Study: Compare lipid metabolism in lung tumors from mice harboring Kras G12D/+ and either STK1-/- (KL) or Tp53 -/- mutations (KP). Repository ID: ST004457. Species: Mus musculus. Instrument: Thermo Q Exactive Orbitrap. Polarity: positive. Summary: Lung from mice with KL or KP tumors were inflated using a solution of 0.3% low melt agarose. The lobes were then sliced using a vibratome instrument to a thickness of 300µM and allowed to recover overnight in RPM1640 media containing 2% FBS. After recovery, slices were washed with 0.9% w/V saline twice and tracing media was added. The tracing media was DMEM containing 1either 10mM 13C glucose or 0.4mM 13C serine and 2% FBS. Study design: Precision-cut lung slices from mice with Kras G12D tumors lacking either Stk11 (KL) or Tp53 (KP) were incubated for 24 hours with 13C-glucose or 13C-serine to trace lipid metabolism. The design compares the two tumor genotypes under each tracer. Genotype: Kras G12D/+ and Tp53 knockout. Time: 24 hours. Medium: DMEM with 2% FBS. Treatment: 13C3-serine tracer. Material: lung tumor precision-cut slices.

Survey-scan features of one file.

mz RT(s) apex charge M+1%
770.531 587 8.2e5 1 46
748.548 588 5.8e6 1 45
534.451 588 1.2e6 1 35
803.543 589 2.6e6 1 50
798.587 589 6.9e5 1 41
606.476 590 5.8e6 1 37
831.611 590 8.3e5 1 53
628.458 590 7.7e5 1 36
791.468 592 8.6e5 1 49
786.512 593 1.1e6 1 39
621.376 593 9.0e5 1 29
788.543 594 1.8e6 1 52
973.725 594 1.4e6 - -
899.709 594 2.0e6 - -
611.411 595 8.2e5 1 20
707.532 595 7.1e5 1 42
673.589 595 2.0e6 1 53
610.407 596 2.3e6 - -
746.533 597 5.4e6 1 45
576.465 599 1.1e6 1 33
927.535 600 2.3e6 1 50
949.518 600 6.9e5 1 56
606.449 601 2.3e6 1 34
786.512 601 1.8e6 1 47
512.197 601 3.4e6 1 20
818.590 601 1.5e6 1 45
791.467 601 9.9e5 1 43
1686.892 601 9.5e5 1 94
832.958 602 3.1e6 2 92
860.313 602 2.0e6 1 35
1664.910 602 8.5e5 1 82
826.507 602 7.2e5 1 48
1153.720 602 1.9e6 1 63
620.491 602 1.2e6 1 35
749.543 603 4.7e6 1 40
560.467 603 1.0e6 1 34
756.553 604 7.7e5 1 51
661.407 604 1.1e6 1 42
759.929 605 3.1e6 2 73
1518.852 605 2.0e6 1 79
657.234 605 8.2e6 1 29
862.624 605 4.4e6 1 57
722.532 605 1.0e6 1 49
777.573 605 6.9e5 - -
775.568 606 2.2e6 - -
1540.834 606 1.8e6 1 88
1065.704 606 1.4e6 1 64
580.433 607 5.0e6 1 34
771.600 607 8.6e5 - -
521.456 609 1.3e6 1 31
621.376 609 1.2e6 1 30
694.501 610 2.0e6 1 40
538.386 611 1.5e6 1 28
1356.800 611 1.0e6 1 76
812.528 611 3.8e6 1 45
566.441 611 1.1e6 1 36
1378.781 611 7.0e5 1 79
523.399 611 7.0e5 1 39
749.543 612 8.1e6 1 43
817.483 612 1.5e6 1 48
661.407 612 1.3e6 1 42
900.713 612 1.2e6 - -
772.548 612 6.8e6 - -
571.472 612 1.1e6 1 35
1169.715 613 1.8e6 1 69
628.431 613 8.7e5 1 32
822.548 613 1.0e6 1 45
700.571 613 7.3e5 1 40
905.756 614 1.4e6 - -
816.575 614 1.0e6 1 49
551.467 614 9.4e5 1 32
774.564 614 4.6e6 - -
722.533 614 1.1e6 1 52
814.559 614 9.8e5 - -
1153.720 615 1.9e6 1 69
646.540 615 1.7e6 1 42
1156.739 615 1.1e6 1 52
651.495 615 9.7e5 1 42
718.501 615 7.0e5 1 43
564.402 615 3.1e6 1 30
632.464 615 1.6e6 1 46
547.472 619 3.4e6 1 33
736.512 619 1.2e6 1 42
719.485 619 7.4e5 1 54
867.517 620 4.7e6 1 57
796.548 620 1.9e6 1 60
831.495 620 3.5e6 1 49
889.498 620 3.2e6 1 56
988.941 620 1.8e6 1 64
800.531 620 9.0e5 1 37
807.564 620 8.5e5 1 45
649.407 621 1.1e6 1 35
898.543 621 7.2e5 1 49
758.600 621 8.5e5 1 55
825.506 622 7.3e6 1 58
860.543 622 6.9e6 1 53
843.517 622 3.6e6 1 55
807.495 622 2.5e6 1 52
865.498 622 2.2e6 1 54
585.240 622 1.1e6 1 24
833.517 622 9.9e5 1 49
819.517 623 6.2e6 1 48
783.495 623 4.2e6 1 49
783.564 623 3.3e6 1 47
775.557 623 1.9e6 1 38
750.564 623 1.7e6 - -
755.517 623 1.7e6 1 52
590.481 623 1.5e6 1 39
780.538 623 7.5e5 - -
841.499 623 3.6e6 1 49
854.538 623 2.5e6 1 46
850.542 623 1.4e6 1 44
777.506 624 5.5e6 1 30
795.517 624 2.7e6 1 44
547.519 624 2.2e6 1 34
754.512 624 1.9e6 - -
992.739 624 1.0e6 1 62
759.495 625 1.9e6 1 50
817.499 625 1.6e6 1 48
776.580 625 2.8e6 1 42
788.543 625 1.4e6 1 47
771.517 625 1.4e6 1 46
735.495 625 1.4e6 1 47
621.376 626 3.1e6 1 33
793.500 626 9.8e5 1 52
1204.333 626 7.3e5 - -
540.503 627 5.1e6 1 39
729.543 627 1.4e6 1 42
934.640 627 1.4e6 1 72
763.511 627 1.2e6 - -
673.527 627 3.4e6 1 39
725.512 627 1.6e6 1 29
948.559 627 1.4e6 1 63
621.487 627 9.1e5 1 46
810.528 627 8.6e5 1 44
762.527 628 5.6e6 1 42
597.487 628 5.0e6 1 45
874.544 628 2.9e6 1 50
745.501 628 2.6e6 1 52
857.517 628 2.0e6 1 53
819.499 628 1.6e6 - -
786.527 628 1.0e6 1 47
816.550 628 7.0e5 - -
886.560 629 1.8e6 1 53
767.483 629 1.4e6 1 50
649.407 629 1.4e6 1 44
906.760 629 8.9e5 - -
932.767 629 7.0e5 1 58
851.522 629 1.5e6 1 55
751.556 629 7.9e5 - -
1225.741 629 7.4e5 1 70
924.559 630 3.7e6 1 51
907.533 630 1.8e6 1 59
878.799 630 1.6e6 - -
869.534 630 7.1e5 1 57
880.554 630 1.8e6 - -
594.449 630 1.6e6 1 35
905.514 631 9.1e5 1 50
876.560 632 5.1e6 1 45
900.559 632 5.1e6 1 53
883.533 632 3.2e6 1 70
859.533 632 3.6e6 - -
673.589 632 1.2e6 1 52
881.515 632 1.1e6 1 51
668.633 633 4.1e6 - -
695.485 633 3.0e6 1 36
717.467 633 1.8e6 1 43
712.512 633 4.2e6 1 40
860.542 634 3.8e6 1 49
843.516 634 1.5e6 1 58
827.522 634 1.1e6 1 51
862.561 634 1.1e6 1 64
671.503 634 2.1e6 1 50
680.522 634 9.7e5 1 39
820.503 634 7.5e5 - -
814.543 635 6.3e6 1 44
777.506 635 3.6e6 - -
621.376 635 3.0e6 1 30
623.386 635 1.5e6 1 52
776.507 635 1.1e6 - -
655.381 635 7.3e5 1 37
769.501 635 6.9e5 1 40
836.543 635 4.5e6 1 51
720.517 635 3.5e6 1 46
669.637 635 2.2e6 - -
759.495 635 1.6e6 1 41
566.454 635 1.4e6 1 35
841.499 635 7.2e5 1 52
620.465 635 7.2e5 1 33
647.503 636 3.6e6 1 50
795.517 636 3.2e6 1 52
819.516 636 1.8e6 1 46
817.499 636 1.3e6 1 49
719.569 636 1.0e6 1 43
831.499 636 9.3e5 - -
812.543 637 6.0e6 1 49
809.517 637 3.3e6 1 45
826.543 637 2.9e6 1 42
561.487 637 7.2e5 - -
928.575 637 7.2e5 - -
793.498 638 3.1e6 1 46
711.495 638 1.5e6 1 47
780.528 638 1.5e6 - -
729.506 638 1.3e6 1 48
757.545 638 7.8e5 - -
700.491 638 4.4e6 1 43
781.532 638 1.5e6 1 46
747.516 638 1.2e6 1 42
952.575 639 1.5e6 - -
881.558 639 9.5e5 - -
698.472 639 8.5e5 1 35
876.521 640 1.2e6 1 45
743.482 640 2.5e6 1 41
953.578 640 8.2e5 - -
857.547 641 6.3e6 1 34
822.564 641 1.2e6 1 49
665.494 641 1.1e6 1 30
770.532 641 8.7e5 - -
1604.025 641 8.5e5 1 92
838.559 642 6.3e6 1 50
905.514 642 3.5e6 1 62
715.921 642 8.6e5 2 73
766.522 643 5.4e6 1 44
821.532 643 4.2e6 1 54
785.511 643 3.6e6 1 51
1430.836 643 1.8e6 1 83
569.218 643 1.2e6 1 29
1766.057 643 1.1e6 1 94
954.830 643 1.0e6 - -
878.539 643 8.8e5 - -
970.777 643 6.5e6 - -
877.795 643 3.0e6 - -
664.490 643 3.0e6 - -
802.595 643 1.8e6 1 52
734.496 643 1.4e6 1 67
771.553 643 1.3e6 - -
782.568 643 9.6e5 1 42
972.792 643 8.1e5 1 31
779.525 644 7.4e6 - -
846.745 644 4.7e6 - -
746.532 644 4.5e6 1 36
921.773 644 3.8e6 - -
777.574 644 3.1e6 1 53
814.560 644 2.4e6 1 52
750.506 644 1.9e6 1 48
735.527 644 1.2e6 1 56
587.503 644 9.4e5 1 36
994.785 644 8.6e5 1 85
784.584 644 7.9e5 1 37
1759.085 644 7.7e5 1 104
750.564 644 5.3e6 1 41
634.480 644 4.7e6 1 39
1742.058 644 2.6e6 1 92
857.515 644 2.5e6 1 54
797.532 644 2.2e6 1 60
871.757 644 1.5e6 - -
555.292 644 1.5e6 1 33
758.569 644 1.3e6 1 38
807.548 644 1.3e6 1 53
1670.057 644 1.2e6 1 93
1735.085 644 1.2e6 1 96
688.490 644 9.8e5 - -
718.501 644 9.0e5 1 48
880.572 644 7.1e5 - -
1718.058 645 4.4e6 1 98
737.510 645 4.2e6 1 30
773.616 645 3.8e6 1 48
755.521 645 3.6e6 1 47
1694.058 645 4.1e6 1 101
971.787 645 2.5e6 - -
773.532 645 2.4e6 1 52
922.776 645 1.4e6 - -
1185.774 645 1.3e6 1 49
847.748 645 1.1e6 - -
1711.084 645 9.7e5 1 133
767.595 645 9.5e5 - -
862.541 646 3.4e6 1 15
950.816 646 2.5e6 - -
882.518 646 2.2e6 - -
888.575 646 1.8e6 1 58
828.538 646 1.6e6 - -
853.539 646 1.6e6 - -
944.769 646 1.5e6 - -
838.541 646 1.3e6 1 24
699.543 646 7.5e5 - -
893.675 646 7.1e5 - -
930.790 646 2.1e6 1 70
776.570 646 1.1e6 - -
794.722 646 9.6e5 - -
871.547 646 7.6e5 1 56
761.579 646 7.1e5 1 53
880.775 647 1.3e6 1 72
1261.813 647 7.0e5 1 65
881.514 647 4.4e6 - -
647.422 647 3.5e6 1 44
800.580 647 3.5e6 1 48
657.235 647 2.5e6 - -
874.785 647 2.4e6 1 78
1184.770 647 2.0e6 - -
665.432 647 1.2e6 1 56
945.773 647 1.0e6 1 40
905.622 647 1.0e6 1 47
864.575 647 9.5e5 1 58
791.686 647 9.2e5 1 57
1243.752 648 1.5e6 1 57
794.532 648 9.0e5 - -
609.523 648 7.4e5 - -
870.754 648 2.1e6 - -
537.487 648 2.1e6 1 26
817.498 648 1.2e6 1 36
959.524 648 1.1e6 2 82
811.522 649 6.9e6 1 31
808.512 649 4.2e6 - -
809.516 649 4.1e6 - -
687.543 649 1.3e6 1 50
840.576 649 7.9e5 1 49
952.823 649 7.7e5 - -
649.518 649 6.9e6 1 41
926.575 649 6.8e6 1 56
909.548 649 3.9e6 1 53
829.540 650 1.4e6 - -
793.498 650 1.2e6 - -
1606.042 650 1.2e6 1 77
785.555 650 8.0e5 1 55
809.543 650 3.0e6 1 60
798.564 650 2.7e6 1 49
845.590 650 1.2e6 1 60
1542.026 650 9.5e5 1 98
763.522 651 7.0e6 - -
785.515 651 6.0e6 - -
1494.027 651 2.7e6 1 93
792.516 651 1.7e6 1 41
1608.055 651 1.7e6 1 83
1551.048 651 1.4e6 1 77
1656.058 651 8.6e5 1 111
538.483 651 7.7e6 1 39
769.499 651 3.1e6 1 50
1527.048 651 2.9e6 1 86
762.519 651 2.0e6 - -
1518.026 651 1.9e6 1 85
801.552 651 1.4e6 1 59
770.563 651 9.2e5 - -
1770.089 651 8.5e5 - -
1511.053 651 6.9e5 1 95
882.570 652 3.0e6 1 45
1632.057 652 2.5e6 1 78
792.578 652 1.6e6 - -
584.488 652 1.2e6 - -
811.596 652 1.2e6 1 48
1746.088 652 1.2e6 - -
790.571 652 9.3e5 - -
1748.095 652 7.8e5 - -
566.478 652 7.4e5 - -
785.543 652 7.9e6 1 50
791.575 652 1.6e6 - -
911.582 652 9.0e5 - -
826.595 652 8.4e5 1 58
750.564 653 5.0e6 1 34
768.517 653 4.2e6 1 49
787.521 654 7.4e6 1 35
760.512 654 5.3e6 1 77
761.543 654 3.9e6 1 47
744.517 654 3.1e6 1 38
1244.785 654 2.9e6 1 63
862.625 654 2.8e6 1 46
907.530 654 1.8e6 1 66
715.655 654 1.5e6 - -
910.579 654 1.3e6 - -
844.615 654 1.1e6 1 52
712.644 654 7.5e5 - -
520.508 654 7.0e5 - -
920.769 655 5.4e6 - -
792.538 655 1.2e6 1 44
886.580 655 5.5e6 1 48
566.418 655 5.2e6 1 30
796.548 655 2.6e6 1 43
1209.746 655 1.8e6 1 66
758.533 655 1.4e6 1 50
899.710 655 8.8e5 1 73
1249.739 656 2.4e6 1 72
821.533 656 1.6e6 1 56
953.826 656 1.6e6 - -
1024.678 656 1.5e6 1 68
752.543 656 9.4e5 - -
716.657 656 7.0e5 - -
838.559 656 4.4e6 1 55
757.575 656 3.1e6 1 49
564.506 656 1.3e6 - -
864.557 656 1.1e6 1 37
834.527 657 2.4e6 - -
799.567 657 1.3e6 - -
714.505 657 1.2e6 - -
824.580 657 1.1e6 1 40
835.559 657 8.9e5 1 58
762.564 657 8.3e5 - -
776.748 657 7.0e5 - -
797.532 658 4.8e6 1 41
563.503 658 3.0e6 - -
713.511 658 1.9e6 - -
676.528 658 1.1e6 1 43
